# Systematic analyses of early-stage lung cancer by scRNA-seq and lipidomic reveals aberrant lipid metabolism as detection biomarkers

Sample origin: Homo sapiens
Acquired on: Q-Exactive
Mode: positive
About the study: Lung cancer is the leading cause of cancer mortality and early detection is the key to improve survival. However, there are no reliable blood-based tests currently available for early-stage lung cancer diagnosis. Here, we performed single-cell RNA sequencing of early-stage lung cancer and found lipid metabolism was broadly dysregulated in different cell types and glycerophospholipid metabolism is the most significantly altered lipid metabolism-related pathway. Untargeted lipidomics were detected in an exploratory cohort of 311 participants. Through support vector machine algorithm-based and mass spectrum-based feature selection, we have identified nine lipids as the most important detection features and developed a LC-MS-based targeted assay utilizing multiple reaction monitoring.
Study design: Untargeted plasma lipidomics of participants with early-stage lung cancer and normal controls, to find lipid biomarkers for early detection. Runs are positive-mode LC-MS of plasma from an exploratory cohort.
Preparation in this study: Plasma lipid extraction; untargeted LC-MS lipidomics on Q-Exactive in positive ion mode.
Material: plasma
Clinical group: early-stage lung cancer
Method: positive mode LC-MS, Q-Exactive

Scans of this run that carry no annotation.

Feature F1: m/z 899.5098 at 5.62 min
{86.0972, 16}
{91.9314, 23}
{99.9467, 4}
{124.9998, 5}
{184.0737, 88}
{325.3564, 4}
{327.2719, 4}
{342.7422, 3}
{861.3591, 4}
{899.5081, 100}

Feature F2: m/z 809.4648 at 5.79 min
{59.0613, 100}
{91.9311, 9}
{184.0746, 11}
{226.8517, 7}
{284.0450, 7}
{389.7945, 8}
{646.8593, 7}
{750.3162, 9}
{797.5480, 7}
{809.4677, 12}

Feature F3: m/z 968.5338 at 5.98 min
{86.0971, 24}
{91.9295, 3}
{125.0001, 16}
{184.0737, 100}
{968.5392, 15}

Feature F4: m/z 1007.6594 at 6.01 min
{86.0971, 31}
{91.9302, 11}
{125.0001, 11}
{153.1861, 7}
{163.0390, 8}
{184.0737, 100}
{219.1012, 7}
{259.1699, 7}
{654.9572, 6}
{1007.6582, 21}

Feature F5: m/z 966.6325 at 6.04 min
{86.0972, 8}
{125.0005, 8}
{163.0390, 54}
{163.1126, 9}
{184.0736, 48}
{203.1073, 24}
{219.1020, 100}
{219.1747, 22}
{259.1694, 88}
{260.1729, 7}

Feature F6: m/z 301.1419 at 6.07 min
{91.9314, 9}
{106.0656, 11}
{118.0306, 2}
{176.0601, 2}
{237.9346, 2}
{301.1424, 100}

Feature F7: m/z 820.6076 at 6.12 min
{86.0972, 18}
{125.0001, 12}
{184.0737, 100}
{185.0776, 3}
{802.5950, 8}

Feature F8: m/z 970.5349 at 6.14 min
{86.0972, 20}
{91.9306, 8}
{125.0002, 12}
{184.0737, 100}
{970.5322, 16}

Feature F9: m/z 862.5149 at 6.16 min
{86.0972, 18}
{91.9287, 5}
{125.0002, 9}
{184.0738, 100}
{862.5169, 13}

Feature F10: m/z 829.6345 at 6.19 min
{74.0643, 7}
{91.9305, 68}
{124.0934, 7}
{130.9984, 8}
{184.0740, 8}
{285.9845, 8}
{376.3179, 8}
{390.3349, 100}
{426.3104, 92}
{688.2646, 7}

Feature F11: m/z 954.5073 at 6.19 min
{86.0972, 19}
{125.0003, 11}
{184.0737, 100}
{185.0781, 4}
{954.4977, 10}

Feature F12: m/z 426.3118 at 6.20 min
{376.3191, 8}
{390.3349, 100}
{391.3381, 22}
{426.3116, 30}

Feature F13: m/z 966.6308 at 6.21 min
{91.9328, 7}
{161.0965, 3}
{184.0739, 9}
{188.0841, 3}
{203.1068, 15}
{219.1747, 6}
{259.1696, 100}
{260.1728, 12}

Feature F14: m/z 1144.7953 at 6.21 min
{184.0733, 9}
{227.2009, 100}
{228.2041, 10}
{1144.7911, 26}

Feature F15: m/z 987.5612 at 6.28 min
{86.0971, 20}
{91.9323, 8}
{125.0000, 15}
{184.0735, 100}
{200.8353, 5}
{562.8749, 5}
{954.5473, 9}
{969.9158, 5}
{979.6972, 5}
{987.5750, 28}

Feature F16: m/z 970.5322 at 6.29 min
{86.0972, 20}
{91.9334, 6}
{125.0002, 14}
{184.0737, 100}
{185.0777, 5}
{970.5323, 17}

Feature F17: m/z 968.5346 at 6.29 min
{86.0972, 21}
{91.9293, 4}
{125.0003, 12}
{184.0737, 100}
{185.0772, 4}
{259.1695, 11}
{260.1731, 7}
{968.5344, 16}

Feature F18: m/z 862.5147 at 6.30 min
{60.0817, 3}
{86.0972, 18}
{125.0002, 12}
{184.0737, 100}
{185.0771, 3}
{862.5132, 12}

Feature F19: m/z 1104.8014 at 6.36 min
{91.9299, 3}
{184.0732, 13}
{227.2008, 100}
{228.2048, 12}
{1104.7994, 28}

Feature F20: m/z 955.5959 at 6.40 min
{86.0971, 23}
{91.9271, 3}
{91.9333, 8}
{125.0004, 11}
{184.0736, 100}
{219.1748, 6}
{301.1787, 3}
{955.5942, 60}

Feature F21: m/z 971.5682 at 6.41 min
{86.0971, 21}
{91.9296, 8}
{125.0005, 11}
{184.0738, 100}
{971.5638, 44}

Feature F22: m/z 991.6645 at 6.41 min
{86.0970, 19}
{91.9292, 7}
{125.0003, 15}
{184.0738, 100}
{185.0775, 7}
{327.7906, 4}
{468.3907, 4}
{515.0329, 4}
{788.1821, 4}
{941.8098, 4}

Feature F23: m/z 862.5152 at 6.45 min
{86.0972, 18}
{91.9292, 4}
{125.0001, 10}
{184.0737, 100}
{862.5085, 10}

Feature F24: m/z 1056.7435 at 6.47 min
{86.0971, 7}
{184.0739, 19}
{227.2009, 100}
{228.2045, 10}
{1056.7397, 16}

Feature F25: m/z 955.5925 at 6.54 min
{86.0972, 17}
{125.0002, 9}
{184.0738, 76}
{185.0771, 4}
{219.1746, 9}
{301.1772, 4}
{369.2048, 7}
{677.4025, 5}
{703.4124, 3}
{955.5939, 100}

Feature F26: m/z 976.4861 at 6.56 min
{86.0972, 25}
{125.0001, 14}
{184.0737, 100}
{185.0774, 7}
{685.4964, 4}
{976.4843, 19}

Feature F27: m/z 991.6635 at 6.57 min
{71.0737, 4}
{86.0972, 36}
{91.9277, 4}
{125.0002, 14}
{146.9820, 6}
{184.0737, 100}
{185.0768, 5}
{699.5161, 26}
{700.5239, 8}
{954.5370, 4}

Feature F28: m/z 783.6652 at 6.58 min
{59.0613, 100}
{86.0969, 3}
{91.9273, 11}
{91.9338, 15}
{140.0687, 5}
{184.0738, 35}

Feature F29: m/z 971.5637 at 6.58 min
{86.0972, 20}
{125.0003, 14}
{184.0737, 100}
{185.0774, 7}
{971.5578, 18}

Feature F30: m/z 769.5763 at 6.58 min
{91.9302, 2}
{184.0742, 5}
{329.2428, 23}
{330.2483, 2}
{428.2809, 2}
{429.2760, 19}
{430.2823, 3}
{463.3203, 12}
{503.3133, 2}
{769.5747, 100}

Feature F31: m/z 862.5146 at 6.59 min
{86.0972, 20}
{125.0002, 11}
{184.0736, 100}
{185.0772, 3}
{862.5148, 11}

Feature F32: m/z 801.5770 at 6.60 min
{323.2254, 29}
{324.2284, 4}
{341.2366, 100}
{342.2404, 11}
{359.2470, 28}
{397.2636, 7}
{415.2733, 9}
{443.2683, 44}
{444.2718, 7}
{663.5253, 5}

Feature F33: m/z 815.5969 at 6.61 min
{323.2251, 27}
{341.2368, 100}
{342.2403, 12}
{359.2473, 30}
{397.2627, 6}
{415.2732, 6}
{457.2843, 54}
{458.2879, 8}
{631.4906, 6}
{632.4973, 6}

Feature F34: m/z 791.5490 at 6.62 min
{184.0737, 33}
{323.2258, 26}
{341.2368, 100}
{342.2404, 14}
{359.2472, 30}
{397.2643, 7}
{415.2733, 13}
{433.2382, 7}
{681.5384, 7}
{755.5731, 8}

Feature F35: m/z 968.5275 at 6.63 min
{86.0972, 20}
{125.0003, 12}
{184.0737, 100}
{185.0770, 4}
{259.1694, 4}
{968.5334, 13}

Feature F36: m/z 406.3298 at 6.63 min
{99.0646, 10}
{360.3241, 5}
{364.3219, 4}
{365.3243, 100}
{366.3279, 18}
{406.3293, 23}

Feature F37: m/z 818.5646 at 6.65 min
{149.0123, 5}
{323.2254, 25}
{341.2368, 100}
{342.2405, 23}
{343.2416, 6}
{359.2474, 38}
{360.2505, 7}
{458.2883, 5}
{460.2584, 64}
{461.2625, 7}

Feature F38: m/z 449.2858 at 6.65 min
{59.0613, 19}
{71.0864, 4}
{85.1018, 5}
{90.9773, 76}
{149.0236, 28}
{150.0271, 10}
{381.2978, 100}
{382.3022, 17}
{403.2801, 3}

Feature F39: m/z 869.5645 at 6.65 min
{91.9312, 6}
{184.0737, 10}
{323.2253, 23}
{341.2367, 100}
{342.2399, 11}
{359.2475, 30}
{360.2520, 4}
{397.2631, 21}
{511.2564, 57}
{512.2598, 8}

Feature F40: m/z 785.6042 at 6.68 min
{91.9335, 9}
{133.0348, 13}
{161.0297, 100}
{184.0739, 8}
{361.2802, 35}
{399.2964, 39}
{400.2972, 9}
{427.2958, 35}
{665.5588, 10}
{739.5920, 11}

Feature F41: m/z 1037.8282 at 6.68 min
{86.0972, 11}
{184.0738, 55}
{321.2096, 25}
{323.2256, 24}
{339.2213, 55}
{341.2368, 100}
{342.2397, 11}
{359.2472, 30}
{679.5195, 99}
{680.5232, 27}

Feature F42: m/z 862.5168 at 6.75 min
{86.0972, 22}
{125.0005, 11}
{184.0738, 100}
{185.0777, 3}
{643.4868, 4}
{862.5156, 15}

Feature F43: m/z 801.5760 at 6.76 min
{323.2255, 31}
{341.2367, 100}
{342.2396, 12}
{359.2474, 35}
{397.2630, 7}
{415.2737, 9}
{443.2682, 42}
{444.2723, 6}
{681.5328, 4}
{755.5712, 5}

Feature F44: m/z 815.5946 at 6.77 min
{86.0972, 10}
{184.0736, 18}
{194.1552, 14}
{323.2260, 24}
{341.2368, 100}
{342.2401, 14}
{359.2484, 38}
{457.2842, 62}
{631.4897, 9}
{632.4931, 11}

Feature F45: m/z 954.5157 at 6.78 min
{86.0971, 22}
{125.0002, 12}
{184.0737, 100}
{185.0770, 4}
{954.5177, 14}

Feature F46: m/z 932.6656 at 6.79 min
{86.0971, 4}
{184.0740, 14}
{312.3628, 100}
{313.3663, 15}

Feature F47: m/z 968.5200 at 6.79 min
{71.0737, 3}
{86.0972, 23}
{91.9286, 5}
{125.0002, 14}
{184.0738, 100}
{185.0774, 5}
{227.2011, 25}
{259.1703, 3}
{932.5314, 5}
{968.5064, 12}

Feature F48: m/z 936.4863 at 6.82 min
{86.0971, 27}
{125.0004, 16}
{184.0737, 100}
{185.0775, 7}
{936.4918, 19}

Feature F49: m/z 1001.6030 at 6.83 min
{86.0972, 19}
{91.9312, 6}
{125.0002, 10}
{184.0737, 65}
{643.2936, 100}
{644.2983, 22}

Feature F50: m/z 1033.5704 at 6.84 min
{86.0972, 21}
{91.9302, 10}
{125.0004, 15}
{184.0738, 100}
{301.1411, 4}
{413.2675, 52}
{414.2670, 4}
{643.2938, 63}
{644.2952, 13}

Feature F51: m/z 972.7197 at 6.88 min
{86.0972, 10}
{89.0605, 3}
{91.9316, 6}
{125.0005, 6}
{184.0737, 47}
{185.0777, 4}
{227.2008, 100}
{228.2040, 8}
{972.7117, 17}

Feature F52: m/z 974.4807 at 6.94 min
{86.0971, 24}
{125.0003, 14}
{184.0736, 100}
{185.0771, 3}
{227.2008, 23}
{228.2045, 8}
{974.4740, 13}

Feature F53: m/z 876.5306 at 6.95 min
{86.0973, 21}
{91.9303, 18}
{125.0003, 11}
{184.0737, 100}

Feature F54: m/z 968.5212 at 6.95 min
{86.0972, 21}
{125.0000, 14}
{184.0737, 100}
{185.0773, 6}
{227.2014, 9}

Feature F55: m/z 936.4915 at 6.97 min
{86.0971, 26}
{91.9327, 6}
{125.0001, 15}
{184.0737, 100}
{185.0776, 4}
{900.5075, 3}
{936.4885, 16}

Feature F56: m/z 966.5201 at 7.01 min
{86.0971, 20}
{91.9327, 13}
{124.9997, 12}
{184.0737, 100}
{259.1696, 4}
{930.5351, 4}
{966.5298, 13}

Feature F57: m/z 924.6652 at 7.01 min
{86.0970, 8}
{184.0736, 40}
{227.2007, 100}
{228.2047, 10}
{924.6555, 8}

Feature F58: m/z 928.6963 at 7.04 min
{86.0972, 4}
{91.9334, 4}
{184.0733, 22}
{227.2009, 100}
{228.2046, 11}
{928.6934, 16}

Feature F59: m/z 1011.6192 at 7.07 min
{86.0972, 10}
{91.9310, 27}
{125.0002, 5}
{184.0737, 59}
{219.1740, 41}
{220.1777, 4}
{367.7415, 3}
{658.5347, 4}
{733.4317, 5}
{1011.6170, 100}

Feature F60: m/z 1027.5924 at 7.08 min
{86.0972, 27}
{91.9325, 3}
{125.0003, 13}
{184.0735, 100}
{260.8431, 3}
{1027.6050, 49}
